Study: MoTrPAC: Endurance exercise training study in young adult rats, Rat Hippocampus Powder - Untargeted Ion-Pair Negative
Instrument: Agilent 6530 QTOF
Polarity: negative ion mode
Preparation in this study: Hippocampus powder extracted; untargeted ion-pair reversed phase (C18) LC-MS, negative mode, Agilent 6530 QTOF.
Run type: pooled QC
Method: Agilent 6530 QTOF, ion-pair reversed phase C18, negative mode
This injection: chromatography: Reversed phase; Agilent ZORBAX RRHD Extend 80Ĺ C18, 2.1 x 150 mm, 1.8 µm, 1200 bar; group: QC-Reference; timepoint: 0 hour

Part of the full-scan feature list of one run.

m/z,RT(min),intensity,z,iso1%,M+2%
63.993,11.94,8.3e2,-,-,-
128.950,11.94,7.5e2,-,-,-
244.986,11.95,2.2e3,-,-,-
808.598,11.95,1.2e3,1,52,-
509.190,11.95,1.0e3,-,-,-
1122.995,11.97,8.7e2,-,-,-
636.011,11.97,7.5e2,-,-,-
943.998,12.00,1.2e3,2,91,-
276.992,12.00,1.0e3,-,-,-
401.899,12.05,1.9e3,-,-,-
432.272,12.09,2.9e3,1,29,-
231.944,12.09,1.8e3,-,-,-
143.991,12.09,8.0e2,-,-,-
996.741,12.10,2.1e3,-,-,-
858.132,12.12,2.5e3,1,29,-
1050.067,12.12,7.6e2,-,-,-
911.764,12.14,2.2e3,-,-,-
1166.698,12.14,2.0e3,-,-,-
667.623,12.15,7.8e2,-,-,-
327.195,12.19,9.8e2,-,-,-
472.004,12.20,1.1e3,-,-,-
593.020,12.20,7.4e2,-,-,-
554.008,12.22,1.3e3,1,39,-
389.242,12.22,1.3e3,-,-,-
730.620,12.22,1.1e3,-,-,-
387.025,12.22,9.1e2,-,-,-
633.036,12.22,9.1e2,-,-,-
209.950,12.22,8.5e2,-,-,-
132.941,12.22,7.6e2,-,-,-
595.994,12.22,7.4e2,-,-,-
677.999,12.22,7.3e2,-,-,-
551.033,12.24,1.3e3,-,-,-
632.967,12.24,7.6e2,-,-,-
751.008,12.25,1.0e3,-,-,-
709.024,12.25,1.0e3,-,-,-
627.017,12.27,1.8e3,-,-,-
430.328,12.27,1.7e3,-,-,-
505.004,12.27,1.4e3,-,-,-
589.979,12.27,1.4e3,-,-,-
669.006,12.27,1.1e3,-,-,-
662.991,12.27,1.1e3,1,30,-
380.281,12.27,8.9e2,-,-,-
218.986,12.27,8.7e2,-,-,-
744.994,12.27,8.0e2,-,-,-
383.984,12.27,7.7e2,-,-,-
505.000,12.29,1.8e3,-,-,-
547.990,12.29,1.6e3,-,-,-
629.993,12.29,1.5e3,-,-,-
665.967,12.29,1.4e3,-,-,-
703.004,12.29,1.2e3,-,-,-
381.009,12.29,1.1e3,-,-,-
427.354,12.29,1.1e3,-,-,-
456.996,12.29,1.1e3,-,-,-
276.992,12.29,1.1e3,-,-,-
262.975,12.29,8.2e2,-,-,-
674.954,12.29,7.9e2,-,-,-
711.996,12.29,7.4e2,-,-,-
545.017,12.30,2.1e3,1,34,-
539.000,12.30,1.8e3,-,-,-
507.976,12.30,1.3e3,-,-,-
671.982,12.30,1.0e3,-,-,-
550.961,12.30,1.0e3,-,-,-
469.026,12.30,7.4e2,-,-,-
465.988,12.32,1.5e3,-,-,-
580.990,12.32,1.3e3,-,-,-
583.960,12.32,1.3e3,-,-,-
623.976,12.32,1.1e3,-,-,-
498.985,12.32,9.8e2,-,-,-
225.927,12.34,2.7e3,-,-,-
395.883,12.34,1.2e3,-,-,-
408.057,12.34,1.1e3,-,-,-
621.005,12.34,1.0e3,-,-,-
747.967,12.34,1.0e3,-,-,-
217.002,12.34,1.0e3,-,-,-
468.961,12.34,1.0e3,-,-,-
587.005,12.35,1.7e3,-,-,-
789.955,12.35,8.6e2,-,-,-
650.815,12.37,7.2e2,-,-,-
243.900,12.39,1.1e3,-,-,-
310.905,12.39,9.0e2,-,-,-
850.166,12.40,9.2e2,-,-,-
731.622,12.40,7.2e2,-,-,-
414.261,12.44,2.7e3,1,19,-
387.028,12.44,8.2e2,-,-,-
918.107,12.45,8.0e2,-,-,-
924.127,12.49,9.1e2,-,-,-
627.021,12.49,9.1e2,-,-,-
1003.083,12.50,8.2e2,-,-,-
820.770,12.52,8.3e2,-,-,-
230.985,12.54,8.4e2,-,-,-
480.988,12.55,9.8e2,-,-,-
294.982,12.55,9.3e2,-,-,-
990.724,12.60,8.6e2,-,-,-
1075.701,12.60,8.6e2,-,-,-
727.007,12.62,7.3e2,-,-,-
512.269,12.64,2.9e3,-,-,-
514.284,12.64,2.5e3,-,-,-
597.246,12.64,1.3e3,-,-,-
735.793,12.64,1.1e3,-,-,-
599.261,12.64,9.2e2,-,-,-
